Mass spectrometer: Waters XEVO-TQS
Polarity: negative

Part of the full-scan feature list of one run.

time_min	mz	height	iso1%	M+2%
2.96	298.906	2.4e6	-	-
3.01	141.225	1.1e7	-	-
3.01	212.417	9.0e6	-	-
3.01	217.347	7.0e6	-	-
3.01	146.731	3.4e6	-	-
3.01	147.115	2.4e6	-	-
3.01	325.985	2.4e6	-	-
3.05	256.206	4.6e6	-	-
3.05	146.923	3.5e6	-	-
3.05	147.051	3.2e6	-	-
3.05	303.579	2.9e6	-	-
3.05	298.970	2.1e6	-	-
3.05	313.118	1.6e6	-	-
3.05	305.948	1.5e6	-	-
3.05	326.049	1.5e6	-	-
3.09	217.411	4.8e6	-	-
3.09	201.214	3.9e6	-	-
3.09	214.210	3.8e6	-	-
3.09	217.987	3.4e6	-	-
3.09	200.958	3.3e6	-	-
3.09	146.603	3.2e6	-	-
3.09	201.022	3.2e6	-	-
3.09	303.964	2.5e6	-	-
3.09	201.278	2.3e6	-	-
3.09	303.836	2.3e6	-	-
3.09	299.226	2.1e6	-	-
3.09	200.637	1.9e6	-	-
3.14	212.801	1.2e7	-	-
3.14	216.322	5.8e6	-	-
3.14	213.185	4.8e6	-	-
3.14	299.162	3.7e6	-	-
3.14	303.900	2.8e6	-	-
3.14	298.714	2.5e6	-	-
3.14	305.692	2.2e6	-	-
3.18	216.450	1.2e7	-	-
3.18	217.283	1.1e7	-	-
3.18	126.116	9.7e6	-	-
3.18	178.998	9.6e6	-	-
3.18	216.386	8.2e6	-	-
3.18	216.258	3.8e6	-	-
3.18	299.034	3.7e6	-	-
3.18	146.795	3.6e6	-	-
3.18	200.765	3.3e6	-	-
3.18	223.172	2.8e6	-	-
3.18	208.128	2.6e6	-	-
3.18	314.270	2.4e6	-	-
3.18	295.001	1.9e6	-	-
3.23	146.667	3.4e6	-	-
3.23	130.085	2.7e6	-	-
3.23	217.923	2.5e6	-	-
3.23	303.644	2.4e6	-	-
3.23	208.192	2.4e6	-	-
3.23	129.893	2.2e6	-	-
3.27	127.909	9.3e6	-	-
3.27	128.165	8.6e6	-	-
3.27	127.781	7.7e6	-	-
3.27	127.845	6.9e6	-	-
3.27	127.652	5.0e6	-	-
3.27	303.387	3.2e6	-	-
3.27	207.424	3.2e6	-	-
3.27	129.957	3.0e6	-	-
3.27	217.795	2.6e6	-	-
3.27	218.115	2.0e6	-	-
3.27	127.460	1.9e6	-	-
3.27	269.074	1.6e6	-	-
3.31	61.963	6.2e6	-	-
3.31	62.091	4.8e6	-	-
3.31	61.899	4.8e6	-	-
3.31	62.027	4.6e6	-	-
3.31	61.835	4.4e6	-	-
3.31	61.771	3.8e6	-	-
3.31	303.772	3.8e6	-	-
3.31	61.579	3.5e6	-	-
3.31	312.158	3.4e6	-	-
3.31	61.515	3.3e6	-	-
3.31	326.433	3.3e6	-	-
3.31	312.862	3.2e6	-	-
3.31	311.966	2.9e6	-	-
3.31	450.878	2.4e6	-	-
3.31	314.462	2.4e6	-	-
3.31	479.171	2.2e6	-	-
3.31	311.902	2.1e6	-	-
3.31	130.149	1.8e6	-	-
3.31	253.261	1.6e6	-	-
3.36	283.606	1.1e7	-	-
3.36	450.237	9.8e6	-	-
3.36	450.109	7.5e6	-	-
3.36	478.147	6.5e6	-	-
3.36	449.981	6.5e6	-	-
3.36	449.789	6.4e6	-	-
3.36	339.237	6.0e6	-	-
3.36	282.582	5.4e6	-	-
3.36	477.891	5.2e6	-	-
3.36	449.725	4.8e6	-	-
3.36	283.798	4.8e6	-	-
3.36	311.518	4.6e6	-	-
3.36	61.707	4.2e6	-	-
3.36	450.750	3.6e6	-	-
3.36	478.723	3.1e6	-	-
3.36	312.094	3.1e6	-	-
3.36	451.070	2.9e6	-	-
3.36	311.582	2.9e6	-	-
3.36	134.695	2.5e6	-	-
3.36	312.030	1.9e6	-	-
3.36	130.277	1.9e6	-	-
3.36	479.299	1.5e6	-	-
3.40	324.769	9.7e6	-	-
3.40	178.934	9.6e6	-	-
3.40	282.646	9.6e6	-	-
3.40	255.566	8.0e6	-	-
3.40	450.302	7.9e6	-	-
3.40	450.045	7.6e6	-	-
3.40	449.917	7.5e6	-	-
3.40	283.734	6.5e6	-	-
3.40	478.339	6.4e6	-	-
3.40	284.310	6.2e6	-	-
3.40	449.853	6.2e6	-	-
3.40	283.670	6.1e6	-	-
3.40	284.118	5.5e6	-	-
3.40	283.862	5.0e6	-	-
3.40	477.763	4.3e6	-	-
3.40	312.286	4.3e6	-	-
3.40	256.078	4.2e6	-	-
3.40	62.155	4.2e6	-	-
3.40	449.661	3.7e6	-	-
3.40	451.326	3.3e6	-	-
3.40	450.942	3.2e6	-	-
3.40	312.542	3.1e6	-	-
3.40	326.113	2.8e6	-	-
3.40	478.595	2.7e6	-	-
3.40	134.631	2.6e6	-	-
3.40	312.798	2.5e6	-	-
3.40	135.079	2.3e6	-	-
3.40	313.054	2.0e6	-	-
3.40	326.369	1.9e6	-	-
3.40	314.398	1.6e6	-	-
3.40	296.474	1.6e6	-	-
3.44	164.529	1.1e7	-	-
3.44	311.262	9.1e6	-	-
3.44	165.298	7.4e6	-	-
3.44	165.362	7.1e6	-	-
3.44	284.054	6.5e6	-	-
3.44	283.926	6.4e6	-	-
3.44	324.577	5.8e6	-	-
3.44	338.789	5.6e6	-	-
3.44	121.314	5.6e6	-	-
3.44	284.182	5.5e6	-	-
3.44	478.531	4.5e6	-	-
3.44	284.374	4.1e6	-	-
3.44	255.950	4.0e6	-	-
3.44	312.414	3.9e6	-	-
3.44	146.859	3.8e6	-	-
3.44	451.134	3.6e6	-	-
3.44	477.699	2.7e6	-	-
3.44	325.921	2.6e6	-	-
3.44	151.341	2.6e6	-	-
3.44	134.887	2.5e6	-	-
3.44	284.630	2.4e6	-	-
3.44	339.685	2.4e6	-	-
3.44	478.787	2.0e6	-	-
3.44	325.857	2.0e6	-	-
3.49	120.866	8.7e6	-	-
3.49	164.465	8.0e6	-	-
3.49	120.994	7.8e6	-	-
3.49	121.122	7.3e6	-	-
3.49	120.802	7.0e6	-	-
3.49	120.930	6.5e6	-	-
3.49	120.610	6.4e6	-	-
3.49	121.186	6.2e6	-	-
3.49	120.674	5.7e6	-	-
3.49	478.211	5.6e6	-	-
3.49	120.738	5.4e6	-	-
3.49	121.250	5.3e6	-	-
3.49	284.246	5.2e6	-	-
3.49	283.990	4.7e6	-	-
3.49	120.546	4.6e6	-	-
3.49	256.270	3.5e6	-	-
3.49	164.401	3.2e6	-	-
3.49	479.107	3.1e6	-	-
3.49	325.985	2.5e6	-	-
3.49	326.049	2.3e6	-	-
3.49	130.021	2.0e6	-	-
3.49	294.553	2.0e6	-	-
3.53	121.058	7.2e6	-	-
3.53	450.366	5.8e6	-	-
3.53	478.019	4.9e6	-	-
3.53	312.222	4.7e6	-	-
3.53	312.990	3.0e6	-	-
3.53	254.542	3.0e6	-	-
3.53	121.378	2.7e6	-	-
3.53	146.603	2.4e6	-	-
3.53	479.427	2.0e6	-	-
3.58	254.606	7.6e6	-	-
3.58	255.694	5.8e6	-	-
3.58	256.014	4.7e6	-	-
3.58	478.083	4.7e6	-	-
3.58	297.370	3.2e6	-	-
3.58	479.043	2.7e6	-	-
3.58	211.585	2.4e6	-	-
3.58	478.851	2.2e6	-	-
